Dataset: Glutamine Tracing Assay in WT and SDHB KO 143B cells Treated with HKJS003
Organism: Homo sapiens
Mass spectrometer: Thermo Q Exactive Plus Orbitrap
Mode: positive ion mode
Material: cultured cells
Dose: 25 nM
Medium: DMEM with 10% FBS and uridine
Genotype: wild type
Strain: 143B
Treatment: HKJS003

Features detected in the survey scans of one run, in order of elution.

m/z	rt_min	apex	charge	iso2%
556.442	3.93	3.5e4	-	-
222.149	3.93	3.1e4	-	-
182.165	3.93	3.0e4	-	-
208.133	3.93	2.9e4	-	-
126.055	3.93	2.6e4	-	-
178.159	3.93	2.2e4	-	-
283.104	3.96	5.2e4	-	-
351.330	3.96	3.2e4	-	-
220.170	3.96	3.0e4	-	-
229.155	3.98	6.9e4	-	-
119.085	3.98	4.5e4	-	-
178.036	3.98	3.5e4	-	-
533.443	3.98	3.2e4	-	-
358.234	3.98	2.8e4	-	-
163.075	3.98	2.7e4	-	-
324.217	4.01	2.7e4	-	-
363.311	4.01	2.4e4	-	-
150.113	4.03	3.8e5	1	-
162.055	4.03	7.6e4	-	-
385.179	4.03	3.0e4	-	-
210.113	4.03	2.8e4	-	-
561.475	4.03	2.7e4	-	-
151.062	4.06	8.1e4	-	-
137.082	4.06	5.5e4	-	-
130.154	4.06	5.1e4	-	-
74.095	4.06	4.7e4	-	-
527.435	4.06	3.5e4	-	-
612.183	4.06	3.3e4	-	-
156.999	4.08	7.7e4	-	-
72.045	4.08	3.9e4	-	-
177.114	4.08	3.7e4	-	-
241.216	4.08	3.3e4	-	-
590.427	4.08	3.3e4	-	-
106.087	4.08	3.3e4	-	-
200.201	4.08	3.0e4	-	-
127.050	4.08	2.3e4	-	-
96.064	4.08	2.2e4	-	-
232.167	4.08	2.1e4	-	-
269.161	4.10	5.4e4	-	-
107.967	4.10	4.9e4	-	-
133.064	4.10	3.1e4	-	-
398.174	4.10	2.5e4	-	-
133.100	4.10	2.4e4	-	-
235.164	4.13	9.9e4	-	-
357.147	4.13	5.2e4	-	-
78.956	4.13	3.3e4	-	-
167.118	4.13	3.2e4	-	-
335.106	4.15	3.1e5	-	-
236.168	4.15	1.3e5	-	-
113.035	4.15	4.1e4	-	-
158.081	4.15	3.5e4	-	-
678.479	4.15	3.0e4	-	-
214.099	4.15	2.9e4	-	-
128.954	4.18	3.7e5	-	-
144.928	4.18	1.3e5	-	-
189.123	4.18	4.8e4	-	-
190.032	4.18	3.7e4	-	-
85.029	4.18	3.4e4	-	-
512.416	4.18	3.4e4	-	-
182.165	4.18	3.2e4	-	-
136.048	4.18	2.9e4	-	-
133.080	4.18	2.8e4	-	-
343.131	4.18	2.3e4	-	-
198.017	4.20	2.7e4	-	-
140.069	4.20	2.6e4	-	-
251.078	4.23	7.1e4	-	-
271.095	4.23	6.5e4	-	-
150.092	4.23	5.1e4	-	-
336.110	4.23	4.6e4	-	-
87.056	4.23	4.3e4	-	-
219.134	4.23	3.7e4	-	-
101.116	4.23	3.7e4	-	-
273.059	4.23	3.3e4	-	-
180.138	4.23	2.8e4	-	-
97.992	4.23	2.8e4	-	-
198.149	4.23	2.6e4	-	-
280.163	4.25	3.4e4	-	-
172.043	4.25	3.2e4	-	-
272.092	4.25	2.5e4	-	-
126.078	4.25	2.4e4	-	-
178.159	4.25	2.2e4	-	-
269.101	4.27	1.0e5	-	-
380.337	4.27	5.4e4	-	-
166.123	4.27	4.9e4	-	-
197.129	4.27	4.9e4	-	-
118.082	4.27	4.8e4	-	-
200.165	4.27	2.8e4	-	-
267.174	4.30	1.1e5	-	-
257.113	4.30	3.6e4	-	-
126.055	4.30	3.3e4	-	-
372.244	4.32	1.2e5	1	-
134.027	4.32	1.1e5	-	-
168.123	4.32	3.7e4	-	-
251.185	4.32	3.2e4	-	-
365.207	4.35	4.8e4	-	-
815.698	4.35	2.9e4	-	-
198.113	4.35	2.6e4	-	-
244.098	4.37	1.7e5	1	-
476.307	4.37	3.4e4	-	-
151.035	4.37	3.1e4	-	-
163.123	4.37	2.7e4	-	-
112.051	4.40	1.5e5	-	-
140.071	4.40	5.4e4	-	-
246.152	4.40	3.9e4	-	-
260.072	4.42	7.3e4	-	-
405.200	4.42	4.0e4	-	-
83.086	4.42	3.7e4	-	-
163.098	4.42	3.3e4	-	-
258.109	4.42	3.2e4	-	-
147.055	4.42	3.1e4	-	-
188.111	4.42	3.1e4	-	-
141.091	4.42	2.7e4	-	-
139.076	4.42	2.7e4	-	-
280.056	4.44	8.6e4	-	-
242.112	4.44	4.3e4	-	-
748.615	4.44	3.6e4	-	-
775.640	4.44	2.9e4	-	-
90.056	4.47	3.8e5	-	-
105.045	4.47	1.1e5	-	-
176.038	4.47	4.4e4	-	-
105.074	4.47	3.9e4	-	-
280.163	4.47	3.6e4	-	-
663.454	4.47	3.4e4	-	-
213.094	4.47	2.4e4	-	-
258.074	4.49	3.2e5	1	-
246.114	4.49	1.5e5	-	-
354.120	4.49	9.4e4	-	-
505.175	4.49	8.5e4	-	-
346.074	4.49	5.9e4	-	-
475.170	4.49	5.6e4	-	-
424.363	4.49	5.0e4	-	-
132.066	4.49	4.8e4	-	-
223.169	4.49	4.2e4	-	-
439.383	4.49	4.2e4	-	-
143.118	4.49	4.2e4	-	-
228.196	4.49	3.4e4	-	-
241.216	4.49	3.4e4	-	-
84.056	4.49	3.2e4	-	-
248.237	4.49	3.0e4	-	-
259.191	4.49	2.9e4	-	-
314.269	4.49	2.7e4	-	-
92.037	4.52	2.5e5	-	-
221.116	4.52	1.9e5	-	-
461.211	4.52	1.8e5	1	-
324.092	4.52	1.4e5	-	-
469.197	4.52	5.0e4	-	-
221.074	4.52	4.1e4	-	-
168.139	4.52	3.9e4	-	-
180.102	4.52	3.7e4	-	-
120.091	4.52	3.7e4	-	-
193.002	4.52	3.4e4	-	-
165.114	4.52	3.3e4	-	-
576.258	4.52	3.0e4	-	-
227.200	4.52	2.7e4	-	-
264.082	4.54	4.2e5	1	-
483.193	4.54	1.3e5	-	-
98.024	4.54	7.0e4	-	-
304.074	4.54	6.0e4	-	-
116.035	4.54	5.8e4	-	-
160.097	4.54	5.4e4	-	-
349.060	4.54	4.3e4	-	-
137.082	4.54	4.0e4	-	-
160.043	4.54	3.4e4	-	-
75.094	4.54	3.4e4	-	-
81.070	4.54	3.2e4	-	-
152.071	4.56	3.7e5	-	-
220.127	4.56	2.9e5	-	-
193.098	4.56	1.7e5	-	-
220.133	4.56	1.6e5	-	-
137.059	4.56	1.6e5	-	-
94.046	4.56	6.1e4	-	-
72.045	4.56	4.4e4	-	-
468.390	4.56	4.2e4	-	-
320.077	4.56	3.6e4	-	-
100.040	4.56	3.4e4	-	-
155.082	4.56	3.4e4	-	-
353.117	4.59	3.8e5	-	-
369.150	4.59	8.3e4	-	-
174.113	4.59	7.2e4	-	-
283.114	4.59	6.5e4	-	-
447.215	4.59	6.0e4	-	-
453.188	4.59	5.4e4	-	-
196.133	4.59	4.7e4	-	-
186.004	4.59	4.0e4	-	-
197.154	4.59	3.4e4	-	-
192.175	4.59	3.4e4	-	-
304.300	4.59	3.3e4	-	-
120.081	4.61	3.6e5	-	-
139.053	4.61	9.9e4	-	-
143.154	4.61	9.7e4	-	-
286.064	4.61	5.0e4	-	-
227.164	4.61	4.8e4	-	-
168.123	4.61	4.5e4	-	-
220.083	4.61	3.9e4	-	-
113.060	4.61	3.9e4	-	-
164.120	4.61	3.7e4	-	-
232.170	4.61	3.6e4	-	-
152.057	4.61	3.1e4	-	-
97.065	4.61	2.9e4	-	-
107.071	4.61	2.9e4	-	-
